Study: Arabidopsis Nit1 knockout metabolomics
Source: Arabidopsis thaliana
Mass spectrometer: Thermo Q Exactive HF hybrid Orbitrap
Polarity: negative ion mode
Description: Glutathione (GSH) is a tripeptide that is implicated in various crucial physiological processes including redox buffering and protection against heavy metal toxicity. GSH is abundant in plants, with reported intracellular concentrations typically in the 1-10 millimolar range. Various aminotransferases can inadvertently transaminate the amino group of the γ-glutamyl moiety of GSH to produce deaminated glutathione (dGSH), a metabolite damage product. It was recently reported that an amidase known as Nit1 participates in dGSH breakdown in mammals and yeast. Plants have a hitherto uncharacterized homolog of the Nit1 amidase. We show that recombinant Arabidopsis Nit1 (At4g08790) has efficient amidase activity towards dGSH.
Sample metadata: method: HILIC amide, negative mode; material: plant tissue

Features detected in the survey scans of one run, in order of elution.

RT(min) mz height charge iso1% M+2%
7.43 60.514 2.7e5 - - -
7.44 193.053 2.0e6 1 7 -
7.44 373.118 1.2e6 - - -
7.44 370.064 1.0e6 1 16 12
7.44 95.013 9.4e5 - - -
7.44 383.065 7.4e5 1 16 -
7.44 353.073 5.9e5 1 12 -
7.44 367.105 5.1e5 - - -
7.44 299.098 4.9e5 - - -
7.44 165.040 4.4e5 - - -
7.44 337.151 3.8e5 - - -
7.44 401.076 3.4e5 - - -
7.44 356.121 3.3e5 - - -
7.44 207.029 3.3e5 - - -
7.44 97.028 3.2e5 - - -
7.44 368.120 2.8e5 - - -
7.45 340.125 3.0e6 1 13 -
7.45 129.018 1.5e6 - - -
7.45 264.935 2.8e5 - - -
7.46 87.007 1.4e6 - - -
7.46 91.002 1.5e6 - - -
7.49 128.034 4.0e6 1 1 -
7.49 142.998 2.9e6 1 6 -
7.49 173.008 2.7e6 - - -
7.49 313.114 2.5e6 1 12 5
7.49 146.965 2.0e6 - - -
7.49 91.002 1.8e6 - - -
7.49 191.019 1.3e6 1 9 -
7.49 358.100 1.2e6 - - -
7.49 129.975 8.7e5 - - -
7.49 283.078 8.2e5 - - -
7.49 341.109 7.9e5 1 12 -
7.49 202.072 5.7e5 1 7 -
7.49 330.104 5.5e5 1 11 -
7.49 331.080 3.5e5 - - -
7.50 112.985 3.3e6 - - -
7.51 144.077 3.8e5 - - -
7.51 144.922 3.1e5 - - -
7.52 299.077 9.8e5 1 13 -
7.52 88.987 3.0e5 - - -
7.52 223.025 2.9e5 - - -
7.53 226.996 2.3e6 1 8 32
7.53 236.005 1.6e6 1 9 -
7.53 303.036 5.4e5 1 13 -
7.53 518.045 5.1e5 1 15 14
7.53 534.019 3.5e5 - - -
7.53 231.932 2.9e5 - - -
7.53 175.060 2.7e5 - - -
7.53 362.073 2.6e5 - - -
7.53 513.209 2.5e5 1 22 -
7.54 272.063 2.1e6 1 7 -
7.54 245.043 4.8e5 - - -
7.54 363.116 3.6e5 - - -
7.54 208.028 2.9e5 1 22 -
7.54 325.078 2.7e5 - - -
7.55 172.061 9.3e5 1 8 -
7.55 105.018 6.8e5 - - -
7.55 352.125 6.4e5 - - -
7.55 359.099 4.1e5 - - -
7.55 208.985 3.4e5 - - -
7.56 234.023 3.8e5 - - -
7.57 91.002 1.7e6 1 3 -
7.58 115.002 2.5e6 - - -
7.58 179.098 2.8e5 - - -
7.59 316.948 1.0e6 - - -
7.59 125.023 4.9e5 - - -
7.59 452.923 4.5e5 - - -
7.59 144.037 3.3e5 - - -
7.60 248.960 1.9e6 1 6 -
7.60 504.029 1.7e6 1 17 11
7.60 180.972 1.2e6 - - -
7.60 278.032 1.2e6 - - -
7.60 196.022 8.2e5 - - -
7.60 384.936 6.9e5 - - -
7.60 184.058 4.3e5 - - -
7.60 231.048 4.3e5 - - -
7.60 520.911 3.9e5 - - -
7.60 179.048 3.4e5 - - -
7.60 346.019 3.2e5 - - -
7.61 181.071 1.4e6 - - -
7.61 116.070 9.2e5 - - -
7.61 243.012 7.5e5 - - -
7.61 572.017 3.6e5 - - -
7.61 384.079 3.2e5 - - -
7.61 182.043 3.1e5 - - -
7.61 175.066 3.0e5 - - -
7.61 338.074 2.9e5 - - -
7.61 217.033 2.5e6 - - -
7.62 168.033 1.6e6 - - -
7.62 296.135 1.2e6 1 12 -
7.62 95.013 7.5e5 - - -
7.62 341.109 4.4e5 - - -
7.63 343.125 3.0e6 1 13 -
7.63 131.034 2.8e6 1 5 7
7.63 297.119 1.8e6 - - -
7.63 294.120 9.5e5 - - -
7.63 114.055 6.4e5 - - -
7.63 125.023 5.7e5 - - -
7.63 223.028 4.2e5 - - -
7.63 201.001 3.1e5 - - -
